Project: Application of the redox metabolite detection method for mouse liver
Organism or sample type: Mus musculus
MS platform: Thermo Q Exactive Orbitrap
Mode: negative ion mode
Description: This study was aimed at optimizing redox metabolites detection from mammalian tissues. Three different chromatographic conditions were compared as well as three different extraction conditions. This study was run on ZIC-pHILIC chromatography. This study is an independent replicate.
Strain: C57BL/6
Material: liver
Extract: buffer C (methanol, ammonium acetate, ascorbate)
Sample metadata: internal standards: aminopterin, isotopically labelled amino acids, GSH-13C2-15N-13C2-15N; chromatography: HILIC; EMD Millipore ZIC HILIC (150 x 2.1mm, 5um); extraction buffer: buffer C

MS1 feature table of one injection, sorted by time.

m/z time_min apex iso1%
125.024 3.61 2.6e4 -
133.992 3.61 2.2e4 -
206.163 3.61 2.2e4 -
213.143 3.63 2.5e4 -
411.124 3.65 5.5e4 -
194.906 3.66 1.5e5 -
304.097 3.66 6.4e4 -
147.066 3.66 2.7e4 -
272.883 3.66 2.3e4 -
130.087 3.68 3.2e4 -
229.119 3.68 3.0e4 -
394.965 3.68 2.7e4 -
96.009 3.68 2.6e4 -
167.038 3.68 2.4e4 -
133.066 3.68 2.4e4 -
179.056 3.68 2.3e4 -
116.035 3.68 2.3e4 -
162.093 3.68 2.2e4 -
150.002 3.71 3.8e4 -
252.088 3.71 3.1e4 -
349.003 3.71 2.8e4 -
157.051 3.71 2.7e4 -
123.009 3.71 2.3e4 -
185.009 3.71 2.3e4 -
149.061 3.71 2.2e4 -
204.067 3.73 6.2e4 -
156.941 3.73 6.0e4 -
151.077 3.73 2.8e4 -
222.044 3.73 2.8e4 -
197.155 3.73 2.6e4 -
198.954 3.76 6.3e4 -
105.936 3.76 5.9e4 -
199.098 3.76 3.3e4 -
109.041 3.76 2.3e4 -
255.089 3.78 1.5e5 14
363.573 3.78 1.3e5 -
114.936 3.78 9.6e4 -
149.995 3.78 4.2e4 -
96.970 3.78 3.1e4 -
729.159 3.78 2.8e4 -
225.150 3.78 2.7e4 -
220.065 3.78 2.3e4 -
342.567 3.81 7.3e4 -
136.040 3.81 4.8e4 -
130.931 3.81 4.6e4 -
297.244 3.81 3.5e4 -
107.934 3.81 3.2e4 -
182.989 3.81 2.7e4 -
364.074 3.83 4.7e4 -
184.968 3.83 3.2e4 -
230.140 3.83 2.6e4 -
728.156 3.86 8.2e4 -
153.997 3.86 3.8e4 -
138.942 3.86 3.8e4 -
197.987 3.86 3.3e4 -
93.019 3.86 3.3e4 -
144.976 3.86 3.2e4 -
249.171 3.86 2.7e4 -
445.603 3.86 2.7e4 -
127.040 3.86 2.7e4 -
162.023 3.86 2.4e4 -
165.906 3.86 2.3e4 -
397.226 3.86 2.2e4 -
184.961 3.86 2.2e4 -
137.941 3.88 3.5e4 -
294.135 3.88 2.9e4 -
182.010 3.88 2.7e4 -
166.023 3.88 2.6e4 -
152.035 3.88 2.5e4 -
213.015 3.88 2.4e4 -
376.123 3.88 2.2e4 -
223.134 3.88 2.2e4 -
174.077 3.93 2.7e4 -
267.146 3.93 2.7e4 -
132.929 3.93 2.2e4 -
116.929 3.96 1.9e5 -
194.906 3.96 1.1e5 -
187.109 3.96 7.7e4 21
189.096 3.96 2.5e4 -
159.103 3.96 2.4e4 -
131.071 3.98 8.2e4 -
258.921 3.98 5.1e4 -
222.077 3.98 4.2e4 -
72.970 3.98 3.5e4 -
320.896 3.98 3.2e4 -
871.595 3.98 2.4e4 -
122.036 3.98 2.4e4 -
94.984 3.98 2.2e4 -
111.020 4.01 1.4e5 -
146.908 4.01 5.7e4 -
220.147 4.01 3.8e4 -
220.936 4.01 3.4e4 -
343.069 4.01 2.2e4 -
794.559 4.01 2.2e4 -
165.997 4.03 2.3e4 -
116.934 4.06 5.7e4 -
159.066 4.06 5.0e4 -
194.949 4.06 3.5e4 -
187.061 4.06 3.0e4 -
276.932 4.06 2.9e4 -
201.113 4.06 2.3e4 -
114.936 4.08 8.1e4 -
258.146 4.08 4.6e4 -
233.191 4.11 2.8e4 -
221.182 4.11 2.6e4 -
148.907 4.11 2.2e4 -
163.077 4.13 2.4e4 -
277.217 4.13 2.2e4 -
192.023 4.13 2.2e4 -
249.063 4.16 1.0e5 14
160.062 4.16 7.7e4 -
217.119 4.16 7.5e4 -
208.029 4.16 3.5e4 -
764.528 4.16 2.2e4 -
132.013 4.19 5.3e4 -
165.906 4.19 2.4e4 -
215.104 4.21 9.8e4 -
161.009 4.21 6.3e4 -
156.943 4.21 2.4e4 -
114.936 4.24 6.8e4 -
281.099 4.24 3.4e4 -
159.103 4.24 2.2e4 -
189.004 4.26 5.9e4 -
93.019 4.26 3.2e4 -
240.085 4.29 3.5e4 -
196.011 4.31 4.3e4 -
195.953 4.31 2.5e4 -
257.240 4.34 4.1e4 -
112.972 4.34 3.8e4 -
93.019 4.34 3.0e4 -
210.986 4.34 2.3e4 -
94.977 4.34 2.2e4 -
73.029 4.39 1.5e5 -
96.977 4.41 1.2e5 -
454.318 4.41 3.3e4 -
332.074 4.41 2.6e4 -
223.076 4.41 2.3e4 -
149.010 4.44 3.1e4 -
128.939 4.44 2.7e4 -
157.051 4.44 2.2e4 -
125.061 4.44 2.2e4 -
232.925 4.46 4.2e4 -
227.129 4.46 3.4e4 -
191.108 4.46 2.5e4 -
125.097 4.46 2.4e4 -
277.217 4.49 3.1e4 -
234.697 4.49 2.7e4 -
175.025 4.51 7.0e4 -
287.041 4.51 6.0e4 -
93.019 4.51 3.5e4 -
250.996 4.51 3.2e4 -
125.024 4.51 2.9e4 -
194.949 4.51 2.2e4 -
95.986 4.51 2.2e4 -
129.092 4.54 1.7e5 -
140.978 4.54 8.2e4 -
168.053 4.54 4.6e4 -
244.130 4.54 2.3e4 -
294.904 4.54 2.2e4 -
244.906 4.56 5.1e4 -
130.051 4.56 9.7e4 -
168.014 4.56 6.3e4 -
188.000 4.56 5.6e4 -
415.100 4.56 5.6e4 -
298.914 4.56 3.5e4 -
182.989 4.56 2.9e4 -
201.088 4.56 2.6e4 -
233.191 4.56 2.5e4 -
105.056 4.56 2.2e4 -
436.078 4.56 2.2e4 -
206.950 4.59 6.0e4 -
107.050 4.59 3.3e4 -
236.096 4.59 2.4e4 -
119.050 4.59 2.2e4 -
163.077 4.61 2.4e4 -
244.985 4.64 4.2e4 -
305.212 4.64 3.8e4 -
127.040 4.64 3.4e4 -
151.076 4.64 2.3e4 -
845.580 4.64 2.2e4 -
97.030 4.64 2.2e4 -
114.936 4.66 6.8e4 -
144.976 4.66 2.4e4 -
92.025 4.69 2.5e4 -
182.054 4.71 9.5e4 -
112.052 4.71 9.4e4 -
416.093 4.71 8.7e4 -
255.032 4.71 4.9e4 -
251.079 4.71 3.6e4 -
163.040 4.71 3.4e4 -
141.056 4.71 2.4e4 -
277.218 4.71 2.3e4 -
146.054 4.71 2.3e4 -
232.925 4.74 3.0e4 -
213.143 4.74 2.6e4 -
410.088 4.76 7.8e4 18
136.974 4.76 3.0e4 -
196.029 4.79 7.1e4 -
137.967 4.79 5.2e4 -
249.049 4.79 3.0e4 -
